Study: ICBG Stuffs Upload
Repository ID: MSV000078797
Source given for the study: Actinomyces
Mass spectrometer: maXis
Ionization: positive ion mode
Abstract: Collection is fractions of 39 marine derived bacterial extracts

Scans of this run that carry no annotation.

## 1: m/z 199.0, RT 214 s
strong (>30%): 175.0 121.0 122.9 139.0 157.0 159.0 132.0
medium (5-30%): 177.0 107.0 141.0 158.0 178.0 116.9 173.0 107.0 160.0 115.3 169.0 193.0 117.9 140.0 117.0 96.9 96.3 165.0 74.8 129.8 154.1 60.4 118.6 166.4 91.3 129.0 195.0 86.4 151.0

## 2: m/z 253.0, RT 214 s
strong (>30%): 235.0 198.9 216.9 140.9
medium (5-30%): 139.0 253.0 197.9 199.0 252.9 76.1 218.9 222.4 239.4 121.0 158.0 51.5 212.9 230.9 179.0 98.1 201.9 196.9 55.6 123.0 236.9 175.0 217.9 46.1 198.8 200.9 121.0 131.2 136.3 91.8 105.0 194.9

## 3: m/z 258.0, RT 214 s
strong (>30%): 234.9 216.9 237.0 218.9 199.9 238.0 192.6 198.9 198.9 69.2 116.9 181.0 220.9 145.6 195.9 204.9 192.9 252.9 200.9 134.9 210.9 218.9 232.9 230.9 158.9 194.9 223.6 212.9
medium (5-30%): 167.8 173.1 195.4 231.0 237.6 98.8 159.0 235.6

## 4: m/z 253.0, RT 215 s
strong (>30%): 234.9 198.9 216.9 252.9 253.0 199.9 180.9
medium (5-30%): 212.9 185.9 213.9 252.9 194.9 209.4 171.5 214.9 217.9 234.9 165.2 45.3 112.0 241.9 139.1 121.0 185.5 208.9 235.9 176.9 94.6 146.9 239.9 177.9 191.9 164.0 200.9 218.9 140.9

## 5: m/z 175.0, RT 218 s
strong (>30%): 175.0 157.0 139.0 134.0
medium (5-30%): 133.9 125.0 143.0 164.0 120.9 141.0 116.9 101.0 119.4 133.1 159.0 155.0 84.1 143.5 116.0 120.1 134.9 139.9 173.5 98.0 85.9 89.0 136.9 155.2 91.9 66.7 157.0 148.9 160.0 171.0 122.9 72.8

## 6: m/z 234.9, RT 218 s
strong (>30%): 235.0 216.9 198.9
medium (5-30%): 190.5 178.9 200.9 217.9 138.1 169.0 83.6 106.5 171.0 142.0 150.9 208.1 176.9 133.0 98.0 158.9 160.9 135.0 149.0 179.1 112.9 107.8 199.9 152.9 165.9 65.8 157.0 128.1 210.0 211.5 179.2 116.9 225.1

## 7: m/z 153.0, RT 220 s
strong (>30%): 116.9 134.9 152.9 103.9 85.7
medium (5-30%): 135.2

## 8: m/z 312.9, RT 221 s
strong (>30%): 294.9 258.9
medium (5-30%): 291.4 208.4 273.4 186.9 253.4 290.9 276.9 222.9 258.8 212.9 255.9 282.4 294.9 246.4 276.9 312.9 231.8 296.9 208.9 286.8 215.0 225.9 252.9 273.9 259.9 278.9 272.9 310.9 116.1 295.9 156.9 156.2 286.9 313.3

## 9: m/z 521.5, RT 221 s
strong (>30%): 306.9 151.0 320.9 331.0 399.9 395.5 404.0 247.9 259.9 341.0 115.0 269.0 386.0 450.1 167.9 371.0 445.8 149.9 228.9 256.5 426.7 471.3 301.5 425.2 454.0 299.2 339.5 343.4 399.6 149.1 412.2 292.5 229.9 321.9 454.0 413.2

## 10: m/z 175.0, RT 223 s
strong (>30%): 175.0 139.0 116.9 98.0 121.0 125.0 117.0 67.4 120.9 134.9
medium (5-30%): 119.9 140.0 173.0 158.0 48.4 171.0 157.0 159.0 107.0 122.9 141.0 92.9 144.2 169.5 141.5 81.5 82.6

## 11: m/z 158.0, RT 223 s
strong (>30%): 134.0 116.9 125.0 134.5 134.9 107.5 98.0 143.0 107.0
medium (5-30%): 107.0 139.0 120.9 88.9 67.9 89.9 116.0 117.9 139.0 153.0 141.0 135.0 123.1

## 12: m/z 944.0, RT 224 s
strong (>30%): 944.0
medium (5-30%): 801.6 822.4 702.7 727.7 944.1 773.6 82.9 700.7 448.3 554.2 750.5 814.1 454.0 610.3 674.4 902.0 895.9 721.4 819.4 489.5 903.3 941.0
weak (<5%): 487.5 903.9 926.5 199.6

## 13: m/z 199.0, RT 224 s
strong (>30%): 175.0 157.0 122.9 107.0 139.0 159.0
medium (5-30%): 124.0 141.0 140.0 75.4 121.0 134.9 125.1 169.0 115.5 191.9 57.8 132.7 193.0 151.4 160.6 141.0 164.0 177.0 158.0 73.6 145.4 168.9 177.0 175.5 61.0 77.6 144.0 173.0 172.9 176.0

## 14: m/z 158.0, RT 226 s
strong (>30%): 116.0 98.0 153.0 125.0 138.9 89.0 107.0 125.4 116.9 143.0 134.5 126.0 100.9 100.1 135.0 108.0 134.0 144.0 90.0 104.6 111.0 134.9
medium (5-30%): 120.9 101.0 133.9 134.2 125.6 117.0 125.2 108.9

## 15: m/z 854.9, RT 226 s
strong (>30%): 776.8 776.3 777.3 268.1 805.3 654.8 575.3 758.3 257.1 220.3 703.3
medium (5-30%): 511.3 601.7 727.8 777.8 854.9 440.2 593.2 525.9 633.8 338.3 419.2 509.2 539.8 155.1 728.3 301.2 205.1 254.2 624.3 778.3 852.3 416.1 425.0 802.3 191.0

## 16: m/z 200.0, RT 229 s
strong (>30%): 175.0 141.0 177.0 50.2 157.0 143.0 175.0 122.5 69.9 176.0 100.8 83.4 159.0 162.0 121.0 139.0 61.3 69.0 196.9 155.0 107.0 71.6 102.3 120.9 140.0 136.8 152.9 151.0 140.0 140.9 142.0
medium (5-30%): 128.0 149.0 122.9 158.0 116.0

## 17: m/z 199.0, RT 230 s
strong (>30%): 157.0 175.0 139.0 120.9
medium (5-30%): 123.0 107.0 106.7 134.9 139.9 77.9 195.0 110.1 48.5 138.5 144.5 177.0 159.0 194.9 117.6 103.3 132.9 162.0 176.0 52.9 72.4 75.6 116.0 130.1 159.0 170.1 123.9 168.0 46.6 130.0 141.0 117.0

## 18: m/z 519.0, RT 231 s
strong (>30%): 321.9 339.5 171.0 259.9 438.7 360.1 249.1 470.8 428.8 468.7 167.2 222.1 404.9 319.6 227.9 474.0 141.1 349.0 371.2 229.9 267.0 410.7 431.9 176.0 248.0 250.9 342.2 140.1 228.9 330.5 107.0 275.5 342.9 395.4 454.0 507.9

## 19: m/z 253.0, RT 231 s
strong (>30%): 234.9 198.9 253.0 180.9 208.9
medium (5-30%): 216.9 234.3 149.0 238.9 187.9 236.0 199.9 236.9 236.0 140.0 187.0 165.9 168.9 175.0 212.9 138.0 192.4 219.9 159.0 89.7 150.9 182.0 190.4 218.9 109.5 245.0 83.0 201.2 62.0 199.9 120.9

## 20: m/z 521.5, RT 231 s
strong (>30%): 293.5 312.4 402.5 383.5 321.5 386.5 404.5 440.8 246.0 411.5 454.9 457.0 362.9 241.1 121.8 339.5 361.5 259.0 313.1 331.9 414.5 441.3 445.9 199.5 409.9 167.1 182.1 320.5 389.2 239.0 403.2 425.3 428.3 150.1 357.9 184.2

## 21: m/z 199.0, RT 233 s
strong (>30%): 175.0 159.0 157.0 139.0 141.0 122.9
medium (5-30%): 67.4 186.9 82.5 92.1 116.9 121.0 115.1 98.1 160.5 176.9 194.9 176.0 177.0 197.1 115.3 130.5 140.0 101.5 150.9 177.0 107.0 171.0 130.1 134.9 151.0 98.5 74.6 81.2 64.8 120.6

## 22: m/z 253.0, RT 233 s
strong (>30%): 198.9 216.9 234.9 202.5 208.9 218.9 107.0 178.0 140.9 182.9 185.9 74.0 197.4 183.9 184.0 206.9
medium (5-30%): 213.9 217.9 237.0 240.9 179.9 218.9 181.9 163.9 134.9 141.4 188.0 199.9 117.9 141.3 165.9 113.8 191.9 139.0 193.0 253.0

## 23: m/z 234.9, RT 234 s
strong (>30%): 235.0 198.9 116.9 132.9 200.9 185.0 149.0 218.9 216.9 130.9 94.4 143.0 82.7 159.0 171.4 175.0 165.0 168.9 178.9 186.9 199.9
medium (5-30%): 153.0 160.9 195.0 181.9 205.0 124.6 217.9 221.0 111.9

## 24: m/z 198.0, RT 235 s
strong (>30%): 159.0 157.0 177.0 141.0 139.0 175.0 138.9 149.3 128.0 116.0 134.9 149.0 193.0 158.0 107.0 161.0 108.3 97.5 158.9 195.0 122.9 143.5 116.9
medium (5-30%): 140.9 151.0 108.8 121.0 121.0 123.0 53.3 59.1 105.0 145.2 156.0 100.8 112.7

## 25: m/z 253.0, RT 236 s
strong (>30%): 234.9 216.9 198.9 199.9
medium (5-30%): 183.8 200.9 235.9 125.4 195.9 231.2 121.7 82.9 187.9 208.9 180.9 209.9 230.9 237.0 176.9 197.9 47.4 95.8 208.4 158.9 237.9 239.9 221.8 253.0 159.7 217.9 138.0 158.6 163.9 173.9 189.5 235.0

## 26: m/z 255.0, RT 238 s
strong (>30%): 235.0 216.9 198.9 235.9 236.9 253.0 209.9 149.1 190.2 120.9 201.0 217.9 229.5 230.9 45.9 95.5 253.0 140.5 164.7 185.9 137.7 171.0
medium (5-30%): 180.9 203.9 175.0 200.9 148.4 176.9 237.9 134.0 208.9 221.9 136.9 139.0 206.4 244.9

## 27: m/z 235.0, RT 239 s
strong (>30%): 216.9 235.0 180.9 178.4 218.9 155.9 213.4 135.0 168.9 98.0 162.0 167.0 107.0 187.9 174.9 200.9 154.9 191.9 155.9 171.0 195.3 105.0 187.4 76.8 192.0 150.9 197.9 111.1 176.9 168.9 136.9 125.5 106.8 123.0 151.1 69.1

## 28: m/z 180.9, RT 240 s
strong (>30%): 116.9 146.0 98.0 102.0 134.9 141.0 88.6 98.0 121.5 147.0 163.9 178.0 101.0 120.9 71.4 117.9 118.8
medium (5-30%): 122.9 88.9 96.1

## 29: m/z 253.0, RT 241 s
strong (>30%): 234.9 216.9 198.9 253.0
medium (5-30%): 236.0 105.4 181.9 193.0 171.0 231.9 101.2 180.9 230.9 47.5 136.9 204.4 235.9 236.9 184.9 188.5 208.9 175.0 203.9 176.9 93.5 105.0 214.8 233.9 165.9 232.9 68.0 239.1 157.0 200.9 215.0 168.9

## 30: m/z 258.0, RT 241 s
strong (>30%): 218.9 235.0 237.0 155.9 196.9 156.9 216.9 139.0 200.9 243.0 49.8 153.1 230.9 51.7 120.1 163.4 103.6 135.9 255.0 134.9 198.9 147.9 46.0 215.1 116.9 170.1 90.4 216.9 236.0 248.9 54.1 184.0 217.9 235.1 238.0 159.9
